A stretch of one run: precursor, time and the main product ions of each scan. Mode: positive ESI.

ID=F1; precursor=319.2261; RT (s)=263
MZ	RA
95.0876	0.08
99.9847	0.07
158.0259	0.07
163.0598	0.09
179.1435	0.07
183.1780	0.11
204.9288	0.11
206.9676	0.08
221.9703	0.09
222.0728	0.09
254.8907	0.08
255.0067	0.13
273.0337	0.09
277.1384	0.09
296.1368	0.07
299.2555	0.07
300.0891	0.14
319.2299	1.00

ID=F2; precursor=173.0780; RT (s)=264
MZ	RA
100.0726	0.07
112.9915	0.07
131.9362	0.05
140.0337	0.08
149.9449	0.16
150.0138	0.35
150.0371	0.08
155.1156	0.08
173.0778	1.00

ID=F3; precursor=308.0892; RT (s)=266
MZ	RA
77.0400	0.03
125.0195	0.03
151.0371	0.04
171.0451	0.05
267.0624	0.08
274.0921	0.04
285.0740	1.00
286.0780	0.17
287.0698	0.04
303.0824	0.75
304.0870	0.08
305.0808	0.07
306.2484	0.03
308.0873	0.22

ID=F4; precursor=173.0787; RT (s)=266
MZ	RA
110.9743	0.07
132.0060	0.08
146.9982	0.05
149.9377	0.16
150.0153	0.19
163.0621	0.13
173.0773	1.00

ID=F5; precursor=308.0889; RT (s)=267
MZ	RA
151.0343	0.05
267.0624	0.06
285.0729	1.00
286.0775	0.17
303.0844	0.62
304.0834	0.12
308.0877	0.24

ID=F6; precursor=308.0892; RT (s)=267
MZ	RA
77.0414	0.03
93.0368	0.03
171.0402	0.04
267.0598	0.04
285.0731	1.00
286.0762	0.16
287.0710	0.06
303.0839	0.53
304.0852	0.11
308.0880	0.27

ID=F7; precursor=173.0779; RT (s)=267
MZ	RA
104.0083	0.09
122.0211	0.08
132.0051	0.07
132.1029	0.07
133.9307	0.10
134.0315	0.10
139.0682	0.12
143.0790	0.12
149.0120	0.10
149.9357	0.15
150.0120	0.07
152.0264	0.10
162.0465	0.09
167.9430	0.06
168.0205	0.07
168.9449	0.06
173.0786	1.00

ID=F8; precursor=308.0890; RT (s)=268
MZ	RA
267.0601	0.05
285.0730	1.00
286.0763	0.15
287.0713	0.03
303.0837	0.66
304.0838	0.13
308.0886	0.27

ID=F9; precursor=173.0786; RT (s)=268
MZ	RA
122.0114	0.08
140.0339	0.07
148.9752	0.03
149.0606	0.07
149.9382	0.12
150.0156	0.13
153.0459	0.05
167.0242	0.09
167.9509	0.06
173.0787	1.00

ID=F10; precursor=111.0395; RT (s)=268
MZ	RA
79.0206	0.57
87.0046	0.94
88.0218	1.00
97.0271	0.69
99.0130	0.77

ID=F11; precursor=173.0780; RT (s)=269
MZ	RA
113.0067	0.06
128.1084	0.07
131.9776	0.06
143.9741	0.06
149.9393	0.19
150.0157	0.08
151.9801	0.11
152.0670	0.04
161.9836	0.08
165.9544	0.06
167.9679	0.11
173.0795	1.00

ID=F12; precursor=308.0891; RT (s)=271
MZ	RA
114.0271	0.04
125.0921	0.03
171.0429	0.07
172.9517	0.03
205.9669	0.04
212.0419	0.04
221.1497	0.03
233.0867	0.05
261.0345	0.06
266.0717	0.05
267.0598	0.06
274.1110	0.04
284.1886	0.03
285.0714	1.00
286.0739	0.14
303.0826	0.48
304.0931	0.13
308.0864	0.22

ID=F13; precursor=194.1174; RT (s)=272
MZ	RA
89.0564	0.11
98.9746	0.16
107.0674	0.08
116.9670	0.06
133.0878	0.07
135.0443	0.34
165.1260	0.05
170.9297	0.06
171.0001	0.08
177.0072	0.06
184.9779	0.08
188.9729	0.07
194.1195	1.00

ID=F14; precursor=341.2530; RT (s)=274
MZ	RA
95.0859	0.13
158.0718	0.12
173.1058	0.13
175.0355	0.10
176.9308	0.12
245.2375	0.15
247.1799	0.14
254.9437	0.11
265.0879	0.15
271.0906	0.13
285.2047	0.10
296.9329	0.12
301.1126	0.17
316.0797	0.13
325.2219	0.14
332.8702	0.11
339.2360	0.12
341.2498	1.00

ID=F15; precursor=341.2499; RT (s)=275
MZ	RA
121.1022	0.55
125.0326	0.57
171.0603	0.73
181.0384	0.55
239.9655	0.59
245.9800	0.92
247.2277	0.63
270.0179	0.59
279.1761	0.55
284.0725	0.80
284.3010	0.55
296.9670	0.84
317.1479	0.55
317.2085	0.51
325.2481	1.00
326.9322	0.59
339.1441	0.59
339.2134	0.51

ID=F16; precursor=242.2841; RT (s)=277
MZ	RA
79.0198	0.10
175.9751	0.11
209.1245	0.12
218.1199	0.08
219.0497	0.09
223.1229	0.11
229.2286	0.07
242.2812	1.00

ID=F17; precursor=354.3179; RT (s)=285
MZ	RA
112.0499	0.12
131.0874	0.24
147.0875	0.12
154.0201	0.13
159.0159	0.13
186.9912	0.12
203.1439	0.19
209.9112	0.13
215.1814	0.17
225.1848	0.12
262.2401	0.13
291.0258	0.13
307.1263	0.12
309.1273	0.17
314.3005	0.15
331.3055	0.68
332.1085	0.14
354.3165	1.00

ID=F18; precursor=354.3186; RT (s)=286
MZ	RA
75.0262	0.12
85.1055	0.13
95.0122	0.15
147.0834	0.20
178.1137	0.13
207.2647	0.18
234.9568	0.11
294.9506	0.14
298.0667	0.12
300.9280	0.11
313.1279	0.11
313.2892	0.24
317.1100	0.13
331.2997	0.90
332.3029	0.21
335.2102	0.15
349.3131	0.15
354.3197	1.00

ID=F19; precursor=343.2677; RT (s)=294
MZ	RA
95.0151	0.30
95.0833	0.19
141.1595	0.12
143.0516	0.12
157.0589	0.12
167.0330	0.16
188.9958	0.16
285.1230	0.13
286.8331	0.12
297.2127	0.15
301.2198	0.15
303.1746	0.12
305.9637	0.18
317.0630	0.14
323.2299	0.17
325.2634	0.21
326.2616	0.17
341.2534	1.00

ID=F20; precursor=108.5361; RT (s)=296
MZ	RA
87.0041	1.00
93.0224	0.25
96.0056	0.31
105.0336	0.36
106.0271	0.34

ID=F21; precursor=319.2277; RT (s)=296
MZ	RA
101.0011	0.57
139.0103	0.55
164.9433	0.45
177.0142	0.84
188.0735	0.64
190.1307	0.73
198.9600	0.57
221.0067	0.59
241.0029	0.73
241.1588	0.45
243.0057	0.55
257.0135	0.75
274.1191	1.00
282.9763	0.50
283.1241	0.52
297.0528	0.57
297.9078	0.55
308.9681	0.75

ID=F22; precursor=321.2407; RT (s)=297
MZ	RA
119.0850	0.08
139.0501	0.11
144.9274	0.08
155.0613	0.09
163.0729	0.08
196.1127	0.08
198.0815	0.11
252.9415	0.09
278.1917	0.09
290.0054	0.12
292.9648	0.06
295.8603	0.06
298.1159	0.13
302.8806	0.07
319.2206	0.89
321.2400	1.00

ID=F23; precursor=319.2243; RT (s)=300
MZ	RA
97.9900	0.15
164.0473	0.16
172.0110	0.05
194.0439	0.08
198.0159	0.11
202.8838	0.07
207.0554	0.09
214.8745	0.16
239.0233	0.14
265.1100	0.18
294.1020	0.19
295.0617	0.10
300.8857	0.08
306.1489	0.13
317.2102	0.10
319.2280	1.00

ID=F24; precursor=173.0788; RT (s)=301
MZ	RA
90.9770	0.04
104.9962	0.05
113.0978	0.05
122.0114	0.02
130.0645	0.08
131.9260	0.06
132.0061	0.13
149.9415	0.04
149.9987	0.05
150.0151	0.11
165.0012	0.05
168.0280	0.05
168.9059	0.03
169.9909	0.04
173.0782	1.00

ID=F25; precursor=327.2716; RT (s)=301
MZ	RA
77.0050	0.23
84.9567	0.10
95.0168	0.21
95.0844	0.13
99.1167	0.10
113.0284	0.09
135.0030	0.10
169.0649	0.11
174.0923	0.12
174.9609	0.09
228.0970	0.10
230.9996	0.13
267.1747	0.17
302.9281	0.13
305.1454	0.10
311.9612	0.08
315.1267	0.09
327.2730	1.00

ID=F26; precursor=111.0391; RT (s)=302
MZ	RA
87.0047	0.83
88.0237	0.52
93.0692	0.17
96.0095	1.00
97.0140	0.08
97.0302	0.12
99.0155	0.33
100.0306	0.13
105.0127	0.21

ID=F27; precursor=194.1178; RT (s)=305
MZ	RA
80.9486	0.48
89.0600	0.34
124.0481	0.20
135.0424	1.00
139.0081	0.28
152.9718	0.22
155.0039	0.55
164.0771	0.51
165.0213	0.49
166.9974	0.40
169.9694	0.48
172.0957	0.37
177.0196	0.45
186.9916	0.26
188.9689	0.37

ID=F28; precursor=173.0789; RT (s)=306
MZ	RA
102.9716	0.06
131.9340	0.05
132.8856	0.08
145.9262	0.08
149.0107	0.14
149.9417	0.21
150.0168	0.20
160.0064	0.09
161.0311	0.12
167.9516	0.13
173.0792	1.00

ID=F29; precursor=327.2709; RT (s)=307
MZ	RA
77.0055	0.20
95.0127	0.26
111.1147	0.12
141.1101	0.15
162.9948	0.12
173.0990	0.15
195.0452	0.12
197.0273	0.21
229.0272	0.15
245.1912	0.12
250.1453	0.15
260.9628	0.14
273.1798	0.14
282.9428	0.13
287.9720	0.13
298.9096	0.15
310.2964	0.14
327.2723	1.00

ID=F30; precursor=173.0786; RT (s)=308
MZ	RA
90.9771	0.05
130.0569	0.04
131.0308	0.06
131.9366	0.04
149.9376	0.04
150.0158	0.18
157.0091	0.05
167.9546	0.03
173.0780	1.00

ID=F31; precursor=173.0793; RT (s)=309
MZ	RA
129.0633	0.05
135.0441	0.08
139.0019	0.06
149.9417	0.18
150.0147	0.34
151.0215	0.07
156.1487	0.06
156.9687	0.08
168.0228	0.07
171.0248	0.14
173.0779	1.00

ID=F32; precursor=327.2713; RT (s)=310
MZ	RA
75.0244	0.11
77.0072	0.23
95.0123	0.25
97.0266	0.10
101.0427	0.12
163.0730	0.12
171.0150	0.23
207.0636	0.14
261.2288	0.11
263.9841	0.11
282.1657	0.11
282.9239	0.12
285.2759	0.13
286.9737	0.11
289.0222	0.11
289.1125	0.12
325.1554	0.13
327.2681	1.00

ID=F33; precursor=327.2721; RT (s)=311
MZ	RA
77.0053	0.31
95.0168	0.34
113.0287	0.17
125.1297	0.07
145.0671	0.10
150.9858	0.10
172.9541	0.09
197.1333	0.09
207.1837	0.11
221.1068	0.08
252.9783	0.08
264.2020	0.16
287.2365	0.08
303.2756	0.17
304.1637	0.09
306.9869	0.13
310.3132	0.20
327.2692	1.00

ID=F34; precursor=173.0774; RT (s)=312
MZ	RA
131.9218	0.08
140.0333	0.07
149.9323	0.12
149.9684	0.05
150.0136	0.15
151.1241	0.07
151.9496	0.02
167.9495	0.09
168.9095	0.04
173.0781	1.00

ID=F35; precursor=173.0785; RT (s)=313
MZ	RA
131.0617	0.07
145.0592	0.07
150.0152	0.19
150.9792	0.06
157.0139	0.11
159.0806	0.05
167.0253	0.06
173.0773	1.00

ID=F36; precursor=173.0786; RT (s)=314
MZ	RA
126.9234	0.07
127.0836	0.05
130.1170	0.05
131.9325	0.12
132.9707	0.09
134.0105	0.06
149.0237	0.10
149.9353	0.23
150.0099	0.08
155.0627	0.07
156.9892	0.12
157.9993	0.11
173.0777	1.00

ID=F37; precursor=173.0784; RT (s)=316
MZ	RA
84.9598	0.06
108.9109	0.06
132.8960	0.07
132.9277	0.07
149.9382	0.26
150.0150	0.23
150.9466	0.12
161.0621	0.04
167.9512	0.11
173.0793	1.00

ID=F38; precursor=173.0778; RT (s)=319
MZ	RA
76.9293	0.08
130.0574	0.15
133.9255	0.08
149.9833	0.05
150.0169	0.14
150.0471	0.07
151.0061	0.08
151.9357	0.06
167.9510	0.06
173.0789	1.00

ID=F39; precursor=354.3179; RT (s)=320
MZ	RA
77.0070	0.07
77.0220	0.06
95.0161	0.11
117.0727	0.08
131.0887	0.08
153.0780	0.06
196.0056	0.06
235.1279	0.06
286.8413	0.07
306.8893	0.06
313.1423	0.06
313.3029	0.07
313.8029	0.06
316.1127	0.07
331.3035	1.00
332.3060	0.21
349.3105	0.20
354.3203	0.98

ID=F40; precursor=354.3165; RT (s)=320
MZ	RA
75.0263	0.14
95.0144	0.13
99.0630	0.08
101.0690	0.08
113.0817	0.07
121.0662	0.07
125.1296	0.06
131.0910	0.11
147.0847	0.18
212.9908	0.07
288.9401	0.08
313.2974	0.13
331.3040	0.59
332.3023	0.09
339.2454	0.06
344.7152	0.06
349.3133	0.14
354.3195	1.00

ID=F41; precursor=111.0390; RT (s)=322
MZ	RA
86.9841	0.14
87.0061	0.33
87.1226	0.16
88.0232	0.30
91.0268	0.14
96.0089	1.00
97.0108	0.24
97.0271	0.34

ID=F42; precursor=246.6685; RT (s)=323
MZ	RA
90.9763	0.05
114.9536	0.06
115.9993	0.07
143.9958	0.07
149.0010	0.06
169.0402	0.08
180.9851	0.08
194.0164	0.13
194.1384	0.31
202.2117	0.08
203.9883	0.10
212.1474	0.58
221.1500	1.00
224.1482	0.11
233.1373	0.08
233.1650	0.21
240.1091	0.07
245.1088	0.13

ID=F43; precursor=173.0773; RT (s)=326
MZ	RA
99.0011	0.08
130.0625	0.08
132.8792	0.04
149.9376	0.27
150.0038	0.05
151.9252	0.05
162.0080	0.05
167.9509	0.14
171.0084	0.07
173.0795	1.00

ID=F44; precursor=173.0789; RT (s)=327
MZ	RA
119.0120	0.09
129.0580	0.09
132.8983	0.05
149.9421	0.12
150.0164	0.11
154.9674	0.11
156.0694	0.10
167.9519	0.07
170.0006	0.10
173.0773	1.00

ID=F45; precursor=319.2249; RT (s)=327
MZ	RA
86.0973	0.05
134.9944	0.04
176.0288	0.07
220.9509	0.06
232.9584	0.04
240.1313	0.07
249.9531	0.05
258.9924	0.04
286.0970	0.09
317.2021	0.04
319.2262	1.00

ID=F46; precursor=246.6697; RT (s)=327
MZ	RA
100.9569	0.12
124.0894	0.14
125.0278	0.11
173.0655	0.15
180.9835	0.10
190.9901	0.13
203.1406	0.12
205.0221	0.10
206.1271	0.10
212.1456	0.20
213.1477	0.19
215.1010	0.10
221.0903	0.10
221.1506	1.00
224.1278	0.10
230.1510	0.12
237.1222	0.12
245.1036	0.15

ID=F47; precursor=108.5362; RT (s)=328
MZ	RA
87.0071	0.66
90.9260	0.42
93.0183	0.26
96.0074	1.00
98.0191	0.17
104.0129	0.29

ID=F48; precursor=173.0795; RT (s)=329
MZ	RA
84.9615	0.04
118.9616	0.08
130.0648	0.05
131.9314	0.07
149.9365	0.06
150.0147	0.12
151.0146	0.06
151.9364	0.06
156.9752	0.05
159.0076	0.09
167.9508	0.05
170.8693	0.03
173.0800	1.00

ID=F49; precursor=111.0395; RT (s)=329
MZ	RA
78.0012	0.18
87.0026	0.36
88.0213	0.53
89.0090	0.24
96.0088	1.00
97.0286	0.65
99.0149	0.80
100.0318	0.17
111.0414	0.38

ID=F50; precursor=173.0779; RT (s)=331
MZ	RA
132.9475	0.09
140.0330	0.18
149.9396	0.12
150.0151	0.17
151.0564	0.10
151.9345	0.04
173.0774	1.00

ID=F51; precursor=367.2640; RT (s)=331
MZ	RA
130.9975	0.12
149.0107	0.12
149.0598	0.09
170.9930	0.11
182.9951	0.11
199.0219	0.17
227.1320	0.26
273.1342	0.14
275.9496	0.09
279.1889	0.10
283.9587	0.10
310.7523	0.12
326.2098	0.10
337.2054	0.09
342.1523	0.09
355.7473	0.16
357.2410	0.24
367.2629	1.00

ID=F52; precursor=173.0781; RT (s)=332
MZ	RA
118.9445	0.08
132.0055	0.07
134.9758	0.10
149.0122	0.11
149.9419	0.07
150.0156	0.11
159.9435	0.04
167.0233	0.09
167.9510	0.10
173.0779	1.00

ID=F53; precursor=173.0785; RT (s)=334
MZ	RA
131.0304	0.08
131.9183	0.05
131.9271	0.06
132.0039	0.14
149.9357	0.04
150.0183	0.16
167.0208	0.05
167.9529	0.07
168.9104	0.07
173.0809	1.00

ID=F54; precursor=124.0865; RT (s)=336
MZ	RA
80.0104	0.10
89.0175	0.10
100.0325	0.08
106.0353	0.09
124.0887	1.00

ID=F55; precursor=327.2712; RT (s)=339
MZ	RA
77.0064	0.14
77.0292	0.05
95.0159	0.15
113.0257	0.04
118.0419	0.04
135.1166	0.04
138.9991	0.04
147.0872	0.05
152.9405	0.06
165.0572	0.04
208.9713	0.05
260.9181	0.04
281.2197	0.04
284.1824	0.04
303.2847	0.07
309.2660	0.06
311.2805	0.04
327.2703	1.00

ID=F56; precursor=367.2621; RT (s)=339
MZ	RA
159.1175	0.06
166.9986	0.08
195.1278	0.05
206.0988	0.08
209.1398	0.07
231.1164	0.07
237.2612	0.06
243.0956	0.06
247.0005	0.06
258.9173	0.08
321.6560	0.07
342.8482	0.05
346.1806	0.05
346.9604	0.06
347.0301	0.06
356.2636	0.04
365.1912	0.05
367.2646	1.00

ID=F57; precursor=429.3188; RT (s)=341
MZ	RA
140.1454	0.07
172.9989	0.08
185.1641	0.07
238.1486	0.06
284.1930	0.11
322.8952	0.07
324.3344	0.06
327.2701	0.06
340.0503	0.07
351.0203	0.07
367.0195	0.06
392.0729	0.07
403.2460	0.07
408.3006	0.06
409.2878	0.16
427.2411	0.12
427.3071	0.09
429.3208	1.00

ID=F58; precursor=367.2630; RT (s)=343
MZ	RA
163.0197	0.09
186.0690	0.07
202.9411	0.10
202.9644	0.08
204.9227	0.06
207.0703	0.06
221.1485	0.10
243.0136	0.08
248.9076	0.06
283.0828	0.06
299.9786	0.09
335.9994	0.06
346.7198	0.08
356.7825	0.07
364.1193	0.07
364.9687	0.07
365.2680	0.11
367.2658	1.00

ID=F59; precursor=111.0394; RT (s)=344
MZ	RA
79.0193	0.68
81.9325	0.12
82.0695	0.12
87.0052	0.63
88.0216	0.76
96.0092	0.97
97.0307	0.94
99.0133	1.00
100.0330	0.15
105.0157	0.74
107.0244	0.45
108.0182	0.44
109.0399	0.30

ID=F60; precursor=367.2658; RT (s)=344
MZ	RA
108.9560	0.11
137.0121	0.12
186.0745	0.09
194.9033	0.05
237.0962	0.05
248.9550	0.07
278.1125	0.05
282.8629	0.05
284.8219	0.05
285.0608	0.06
302.1026	0.04
308.9074	0.07
311.1332	0.09
325.1958	0.08
350.3802	0.07
351.2244	0.07
365.1854	0.12
367.2626	1.00

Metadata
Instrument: maXis
This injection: run type: blank
Project: CalTech murine model autism study
